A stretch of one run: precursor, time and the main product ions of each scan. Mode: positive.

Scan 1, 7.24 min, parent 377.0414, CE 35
308.081 (37), 309.046 (100)

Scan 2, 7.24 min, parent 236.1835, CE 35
151.183 (11), 166.142 (100), 176.115 (3), 190.148 (2), 218.163 (4), 221.157 (3)

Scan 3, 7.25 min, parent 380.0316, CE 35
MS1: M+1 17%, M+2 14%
311.950 (100)

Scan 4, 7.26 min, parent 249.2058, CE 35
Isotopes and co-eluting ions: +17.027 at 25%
101.035 (7), 115.004 (33), 117.097 (12), 173.044 (100), 175.085 (7), 231.049 (9)

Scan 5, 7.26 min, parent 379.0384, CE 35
310.038 (40), 310.955 (100)

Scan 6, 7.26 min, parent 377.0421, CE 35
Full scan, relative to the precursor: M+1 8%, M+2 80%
307.995 (32), 308.983 (100)

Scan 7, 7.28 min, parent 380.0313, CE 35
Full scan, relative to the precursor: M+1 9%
311.955 (100)

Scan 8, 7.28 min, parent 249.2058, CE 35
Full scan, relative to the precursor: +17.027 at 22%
86.114 (3), 173.119 (100), 175.183 (5), 231.006 (9)

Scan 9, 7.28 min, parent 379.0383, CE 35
310.028 (36), 310.986 (100)

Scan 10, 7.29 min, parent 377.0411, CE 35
308.067 (41), 308.965 (100)

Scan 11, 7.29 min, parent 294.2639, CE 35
173.091 (3), 249.165 (100), 276.161 (4), 277.111 (2)

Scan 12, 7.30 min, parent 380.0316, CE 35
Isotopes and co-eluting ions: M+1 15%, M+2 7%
311.955 (100)

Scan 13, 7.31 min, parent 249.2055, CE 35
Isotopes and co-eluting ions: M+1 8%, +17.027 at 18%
114.965 (35), 117.125 (13), 172.990 (100), 175.051 (7), 231.140 (7)

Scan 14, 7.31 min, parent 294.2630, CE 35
173.071 (3), 249.033 (100), 276.154 (3)

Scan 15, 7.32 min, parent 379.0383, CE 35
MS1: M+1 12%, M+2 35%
310.003 (31), 310.994 (100)

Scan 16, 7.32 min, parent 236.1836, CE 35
86.107 (100), 151.074 (4), 166.099 (49), 221.247 (2)

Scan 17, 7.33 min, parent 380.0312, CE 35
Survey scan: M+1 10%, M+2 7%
311.936 (100)

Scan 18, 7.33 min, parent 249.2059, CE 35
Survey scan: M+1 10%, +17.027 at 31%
101.138 (5), 115.155 (27), 117.094 (11), 173.032 (100), 175.051 (6), 231.217 (7)

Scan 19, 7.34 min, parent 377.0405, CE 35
307.991 (29), 308.997 (100)

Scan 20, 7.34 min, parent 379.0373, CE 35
310.007 (32), 310.972 (100)

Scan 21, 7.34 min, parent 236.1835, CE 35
86.100 (100), 151.108 (4), 166.217 (51)

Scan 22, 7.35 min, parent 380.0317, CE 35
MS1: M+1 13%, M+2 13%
311.969 (100)

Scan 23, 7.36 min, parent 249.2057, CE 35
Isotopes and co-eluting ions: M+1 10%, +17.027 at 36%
101.045 (8), 115.076 (32), 117.084 (14), 173.088 (100), 175.153 (5), 231.025 (8)

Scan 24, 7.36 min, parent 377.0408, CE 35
308.017 (29), 308.995 (100)

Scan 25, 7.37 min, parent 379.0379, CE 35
310.116 (36), 311.023 (100)

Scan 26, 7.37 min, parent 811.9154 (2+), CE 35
611.680 (3), 666.187 (7), 666.915 (12), 679.718 (6), 680.670 (45), 681.400 (15), 722.657 (3), 723.337 (12), 724.099 (4), 727.813 (3), 728.703 (3), 736.783 (44), 737.632 (100), 788.848 (21), 789.482 (6), 794.081 (12), 802.586 (7), 994.308 (2), 995.407 (2), 1065.366 (4), 1066.472 (6), 1067.479 (7), 1164.471 (6), 1165.623 (12), 1166.551 (14), 1167.551 (3), 1222.623 (6), 1223.522 (6)

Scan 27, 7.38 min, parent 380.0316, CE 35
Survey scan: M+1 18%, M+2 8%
311.935 (100)

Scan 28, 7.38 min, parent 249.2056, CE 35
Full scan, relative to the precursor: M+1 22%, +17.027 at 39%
101.056 (6), 115.077 (33), 117.148 (15), 173.083 (100), 174.925 (9), 231.200 (8)

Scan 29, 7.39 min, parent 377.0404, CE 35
307.979 (31), 308.979 (100)

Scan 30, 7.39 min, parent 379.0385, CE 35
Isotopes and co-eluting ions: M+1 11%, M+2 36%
309.987 (31), 310.969 (100)

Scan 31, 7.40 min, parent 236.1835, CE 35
86.112 (100), 151.005 (4), 166.153 (47)

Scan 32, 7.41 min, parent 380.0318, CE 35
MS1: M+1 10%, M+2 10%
311.972 (100)

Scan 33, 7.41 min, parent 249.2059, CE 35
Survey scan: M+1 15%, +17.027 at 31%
100.998 (6), 117.159 (14), 133.163 (2), 173.103 (100), 175.040 (7), 189.216 (2), 193.019 (2), 203.226 (3), 231.013 (11)

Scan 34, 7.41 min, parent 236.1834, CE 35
86.116 (100), 151.074 (5), 166.146 (55)

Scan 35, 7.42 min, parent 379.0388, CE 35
310.040 (38), 310.986 (100)

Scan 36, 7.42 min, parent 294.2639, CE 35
173.133 (3), 198.166 (2), 249.010 (100), 276.067 (2)

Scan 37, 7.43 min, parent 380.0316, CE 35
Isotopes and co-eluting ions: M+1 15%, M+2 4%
311.974 (100)

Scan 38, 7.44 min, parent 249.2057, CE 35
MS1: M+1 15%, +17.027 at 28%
101.107 (7), 115.026 (32), 117.058 (11), 173.021 (100), 175.102 (5), 231.032 (8)

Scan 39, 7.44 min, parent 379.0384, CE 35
310.043 (30), 311.031 (100)

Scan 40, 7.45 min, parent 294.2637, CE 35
172.963 (2), 177.082 (2), 249.036 (100), 276.107 (3)

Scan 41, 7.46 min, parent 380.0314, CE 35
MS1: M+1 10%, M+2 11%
311.976 (100)

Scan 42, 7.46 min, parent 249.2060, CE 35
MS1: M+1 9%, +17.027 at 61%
117.137 (17), 173.126 (100), 175.192 (7), 230.994 (7)

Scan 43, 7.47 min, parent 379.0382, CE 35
309.961 (29), 310.977 (100)

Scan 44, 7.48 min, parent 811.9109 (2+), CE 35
308.270 (2), 665.622 (2), 666.771 (17), 680.324 (32), 681.055 (29), 722.667 (5), 723.499 (12), 728.280 (7), 729.037 (4), 736.650 (31), 737.466 (100), 789.018 (24), 793.802 (4), 794.527 (5), 802.330 (2), 802.931 (2), 995.533 (2), 996.549 (3), 1065.463 (2), 1066.439 (5), 1067.413 (7), 1164.586 (6), 1165.481 (10), 1166.519 (16), 1167.528 (4), 1222.415 (4), 1223.487 (7)

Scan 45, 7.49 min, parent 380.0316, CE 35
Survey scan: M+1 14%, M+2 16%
311.949 (100)

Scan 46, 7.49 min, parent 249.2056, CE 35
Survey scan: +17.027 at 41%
101.099 (6), 115.062 (33), 117.016 (13), 173.102 (100), 174.977 (8), 189.142 (2), 231.132 (7)

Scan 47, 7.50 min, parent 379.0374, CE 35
309.942 (34), 310.947 (100)

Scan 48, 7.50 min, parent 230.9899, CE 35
71.904 (8), 113.066 (2), 114.033 (15), 125.120 (6), 126.001 (5), 130.944 (8), 136.957 (28), 141.114 (5), 143.131 (33), 149.190 (17), 156.085 (21), 157.975 (7), 159.070 (3), 168.958 (12), 170.918 (43), 185.112 (72), 187.187 (13), 189.113 (15), 199.226 (11), 212.813 (100), 213.837 (9)

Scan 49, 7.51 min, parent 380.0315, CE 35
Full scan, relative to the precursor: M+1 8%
311.938 (100)

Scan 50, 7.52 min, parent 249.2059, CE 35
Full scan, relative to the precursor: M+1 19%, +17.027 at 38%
101.071 (6), 115.077 (33), 117.100 (15), 173.126 (100), 174.941 (8), 231.140 (8)

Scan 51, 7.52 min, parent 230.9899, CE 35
120.925 (6), 127.160 (11), 129.014 (21), 133.118 (13), 135.086 (5), 139.058 (20), 142.027 (26), 143.072 (62), 145.149 (12), 157.153 (6), 157.957 (7), 160.082 (42), 161.898 (7), 169.048 (40), 171.021 (25), 173.050 (18), 184.169 (16), 185.052 (84), 189.244 (42), 198.990 (63), 202.170 (52), 203.038 (55), 205.141 (20), 212.991 (100), 213.865 (58)

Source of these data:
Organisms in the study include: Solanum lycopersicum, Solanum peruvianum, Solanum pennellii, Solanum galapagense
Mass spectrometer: LTQ-FT (Thermo Fisher Scientific)
Sample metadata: cultivar: LA0372; organism: Solanum peruvianum; tissue: fruit
Study: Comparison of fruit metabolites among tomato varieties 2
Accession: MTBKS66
